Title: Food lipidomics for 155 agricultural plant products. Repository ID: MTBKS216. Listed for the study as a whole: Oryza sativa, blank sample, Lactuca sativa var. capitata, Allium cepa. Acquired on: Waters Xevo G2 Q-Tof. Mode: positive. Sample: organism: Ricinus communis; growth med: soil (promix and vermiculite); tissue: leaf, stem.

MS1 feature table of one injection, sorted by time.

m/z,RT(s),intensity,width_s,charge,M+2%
207.162,607,3.9e2,2,-,-
151.120,607,2.9e2,2,-,-
1000.910,607,6.4e2,4,-,-
1150.887,607,4.4e2,3,-,-
986.905,607,4.0e2,5,1,-
450.348,607,2.9e2,3,-,-
871.576,607,1.3e3,5,-,-
171.145,607,5.9e2,4,-,-
893.522,607,4.7e2,3,-,-
756.555,607,4.3e2,2,-,-
714.492,607,3.6e2,4,-,-
959.891,608,8.3e2,2,-,-
188.951,608,4.3e2,2,-,-
305.242,608,4.9e2,2,-,-
139.121,608,4.0e2,2,-,-
427.362,608,3.0e2,2,-,-
985.895,608,9.3e2,4,-,-
169.132,608,8.3e2,7,-,-
1048.894,608,6.8e2,2,-,-
171.128,608,4.9e2,2,-,-
128.104,608,3.8e2,3,-,-
397.382,608,3.2e2,3,-,-
338.336,608,4.1e2,2,-,-
151.122,608,4.0e2,3,-,-
873.570,608,3.7e2,3,-,-
947.871,608,3.3e2,2,-,-
889.799,608,3.1e2,2,-,-
207.153,608,3.0e2,1,-,-
910.817,609,7.6e2,5,-,-
450.360,609,3.3e2,3,-,-
167.035,609,5.6e2,2,-,-
913.878,609,4.2e2,2,-,-
114.091,609,3.4e2,7,-,-
537.445,609,3.2e2,2,-,-
199.173,609,3.8e2,2,-,-
392.289,609,5.4e2,2,-,-
925.862,610,7.3e2,4,-,-
279.155,610,5.8e2,2,-,-
947.892,610,7.0e2,1,-,-
912.903,610,5.0e2,2,-,-
688.486,610,3.4e2,2,-,-
909.861,610,3.0e2,2,-,-
912.856,610,5.2e2,3,-,-
338.340,610,2.9e2,3,-,-
1347.180,610,2.9e2,2,-,-
170.128,610,1.1e3,10,-,-
927.871,610,6.5e2,4,-,-
910.884,610,3.9e2,2,-,-
756.550,611,5.7e2,2,-,-
893.543,611,5.0e2,8,-,-
894.532,611,4.9e2,4,-,-
946.847,611,4.5e2,2,-,-
908.870,611,3.4e2,4,-,-
1005.909,611,3.2e2,2,-,-
151.118,611,3.1e2,4,-,-
190.951,611,1.0e3,3,-,-
1023.906,611,3.1e2,1,-,-
872.575,611,8.4e2,2,-,-
128.105,611,4.1e2,8,-,-
279.161,611,2.9e2,4,-,-
990.880,611,2.8e2,2,-,-
1020.953,612,8.0e2,3,-,-
129.106,612,4.6e2,4,-,-
397.384,612,3.0e2,4,-,-
1004.918,612,8.6e2,3,-,-
1090.969,612,4.4e2,2,-,-
1089.947,612,3.5e2,4,-,-
371.308,612,3.4e2,2,-,-
1065.759,613,1.2e3,6,1,-
1050.911,613,9.8e2,5,-,-
871.566,613,9.5e2,4,-,-
885.857,613,7.9e2,4,-,-
1092.952,613,5.3e2,2,-,-
392.284,613,5.0e2,7,-,-
199.168,613,4.9e2,5,-,-
171.152,613,4.6e2,2,-,-
796.766,613,4.5e2,7,-,-
928.876,613,4.3e2,7,-,-
1090.923,613,3.8e2,5,-,-
913.865,613,3.6e2,7,1,31
1047.930,613,3.3e2,5,-,-
1067.753,614,1.4e3,6,-,-
149.928,614,9.7e2,6,-,-
758.571,614,9.1e2,4,-,-
1090.942,614,8.4e2,6,-,-
929.862,614,3.2e2,5,-,-
980.875,614,3.2e2,4,-,-
872.606,614,3.1e2,7,-,-
795.776,614,1.1e3,7,-,-
1005.930,614,5.9e2,4,-,-
796.792,614,4.4e2,4,-,-
714.502,614,3.5e2,3,-,-
981.855,615,3.4e2,4,-,-
427.383,615,3.3e2,3,-,-
279.156,616,4.0e2,4,-,-
155.116,616,3.6e2,3,-,-
935.877,617,6.3e2,5,-,-
151.125,617,3.2e2,8,-,-
1049.897,617,1.1e3,3,1,-
1011.913,617,7.7e2,4,1,-
